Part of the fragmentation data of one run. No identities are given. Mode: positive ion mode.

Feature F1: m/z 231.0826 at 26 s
104.0678 (25), 111.9648 (29), 114.0916 (31), 139.1096 (53), 143.9968 (28), 183.0780 (40), 186.1036 (32), 201.9753 (26), 211.1190 (26), 231.0837 (999)

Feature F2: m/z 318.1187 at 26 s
136.0748 (215), 137.0453 (999), 138.0474 (77), 143.1195 (54), 147.0460 (86), 147.1127 (55), 148.0504 (64), 165.0547 (206), 166.0547 (53), 182.0805 (551)

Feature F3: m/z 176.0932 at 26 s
84.0443 (167), 113.0729 (144), 116.0679 (79), 129.0981 (82), 130.0485 (291), 130.0861 (320), 131.0309 (107), 134.0431 (75), 159.0755 (453), 176.0909 (999)

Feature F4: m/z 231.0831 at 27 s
97.0992 (38), 130.0531 (44), 142.0897 (38), 150.9690 (43), 152.0544 (38), 162.9680 (84), 171.0770 (38), 172.9617 (40), 216.0837 (38), 231.0829 (999)

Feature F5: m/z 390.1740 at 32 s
101.0734 (56), 136.0739 (302), 137.0413 (64), 147.0467 (104), 153.0396 (100), 165.0526 (333), 166.0524 (59), 182.0799 (999), 183.0794 (69), 388.2532 (145)

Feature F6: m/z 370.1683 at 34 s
86.0959 (232), 132.1021 (999), 136.0731 (249), 153.0404 (80), 156.9799 (72), 165.0552 (272), 182.0795 (679), 356.1451 (77), 359.4434 (80), 368.1431 (72)

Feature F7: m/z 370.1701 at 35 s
86.0973 (378), 87.1013 (169), 130.0503 (134), 132.1021 (999), 133.1044 (154), 136.0717 (415), 165.0516 (370), 173.9565 (139), 182.0809 (977), 247.0174 (122)

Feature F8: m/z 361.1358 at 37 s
84.0825 (112), 86.0963 (99), 153.0396 (999), 154.0408 (188), 154.0855 (138), 182.0803 (134), 215.1389 (123), 231.0815 (619), 232.0844 (182), 240.9867 (91)

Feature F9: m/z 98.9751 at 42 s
98.9753 (999), 99.0426 (92)

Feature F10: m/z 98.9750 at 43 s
97.9646 (40), 98.9517 (37), 98.9759 (999), 99.0030 (41), 99.0596 (35)

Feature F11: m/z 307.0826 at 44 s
84.0463 (657), 130.0479 (999), 177.0346 (178), 179.0442 (196), 231.0435 (199), 233.0531 (175), 235.0192 (196), 248.1612 (157), 267.0511 (196), 307.0829 (747)

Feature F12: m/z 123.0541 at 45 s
122.0072 (123), 122.1504 (54), 123.0540 (999), 123.0923 (88)

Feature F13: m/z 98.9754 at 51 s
97.9701 (101), 98.9757 (999), 99.0277 (79)

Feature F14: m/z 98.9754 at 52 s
97.9629 (31), 98.0622 (38), 98.9758 (999)

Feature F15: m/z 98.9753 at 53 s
97.9664 (25), 98.9757 (999)

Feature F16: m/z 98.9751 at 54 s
98.9750 (999), 99.0130 (66), 99.0435 (43), 99.0549 (43)

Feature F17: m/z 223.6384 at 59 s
84.0807 (566), 86.0983 (999), 140.9631 (371), 144.0661 (350), 158.9925 (762), 159.0705 (525), 159.9675 (505), 174.0819 (412), 195.0170 (525), 205.0446 (412)

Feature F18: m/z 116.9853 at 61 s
95.9087 (103), 98.9766 (999), 116.9876 (54)

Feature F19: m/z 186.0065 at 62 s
84.9597 (186), 98.9748 (999), 116.9743 (132), 140.0031 (476), 144.9804 (255), 158.0120 (728), 159.0153 (142), 162.9930 (199), 163.0170 (214), 176.0212 (233)

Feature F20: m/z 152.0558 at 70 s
83.0668 (96), 107.0847 (100), 116.9855 (109), 130.0161 (42), 132.9566 (196), 135.0316 (244), 135.0790 (84), 139.0041 (93), 142.9513 (90), 152.0579 (999)

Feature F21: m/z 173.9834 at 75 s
96.0447 (79), 112.0762 (79), 113.9394 (108), 130.0321 (141), 132.9564 (357), 142.9482 (102), 148.0254 (96), 155.9738 (679), 158.0907 (96), 173.9824 (999)

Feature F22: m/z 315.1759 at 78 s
158.0573 (97), 214.1353 (100), 217.1107 (167), 243.2172 (130), 257.2473 (119), 272.1721 (181), 298.1506 (108), 299.1617 (138), 300.1557 (127), 315.1767 (999)

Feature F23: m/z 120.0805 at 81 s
102.9750 (79), 116.9873 (155), 120.0786 (999)

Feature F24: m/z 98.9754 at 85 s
88.0060 (42), 98.9763 (999)

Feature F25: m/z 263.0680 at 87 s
142.0327 (470), 160.0395 (251), 170.0283 (294), 170.1078 (142), 178.9607 (152), 191.0435 (146), 245.0436 (126), 245.0609 (152), 255.1165 (122), 263.0675 (999)

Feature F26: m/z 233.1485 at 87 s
116.9838 (311), 121.1040 (252), 132.9690 (362), 135.0039 (237), 142.1207 (303), 187.1403 (999), 188.1144 (252), 191.9678 (429), 200.0951 (281), 208.9714 (340)

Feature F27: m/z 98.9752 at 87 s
79.0192 (31), 97.0319 (49), 98.9756 (999)

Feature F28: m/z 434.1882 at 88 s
129.1008 (38), 137.0454 (190), 138.0481 (135), 169.0954 (37), 201.0674 (101), 235.0526 (34), 289.1669 (44), 323.1530 (37), 432.2480 (139), 434.1895 (999)

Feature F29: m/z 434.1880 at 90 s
127.0846 (41), 137.0455 (187), 138.0475 (53), 169.0941 (45), 201.0683 (53), 257.1946 (25), 392.1754 (23), 432.2001 (22), 432.2477 (40), 434.1885 (999)

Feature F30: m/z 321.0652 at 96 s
129.1024 (95), 133.0491 (77), 161.0258 (111), 170.0320 (78), 170.9919 (62), 203.1053 (80), 227.0461 (272), 255.0463 (90), 312.0589 (627), 321.0633 (999)

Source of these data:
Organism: Mus musculus
Instrument: maXis
Study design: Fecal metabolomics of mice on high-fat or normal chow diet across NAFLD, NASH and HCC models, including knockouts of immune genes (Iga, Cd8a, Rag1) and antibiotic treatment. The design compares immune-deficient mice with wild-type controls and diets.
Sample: strain: C57Bl/6; health: NASH, obesity; extract: ethanol-water (9:1); method: reverse phase C18, ESI positive, maXis Impact HD; material: feces; time: 6 months; genotype: wild type; treatment: high-fat diet; antibiotics: none
Title: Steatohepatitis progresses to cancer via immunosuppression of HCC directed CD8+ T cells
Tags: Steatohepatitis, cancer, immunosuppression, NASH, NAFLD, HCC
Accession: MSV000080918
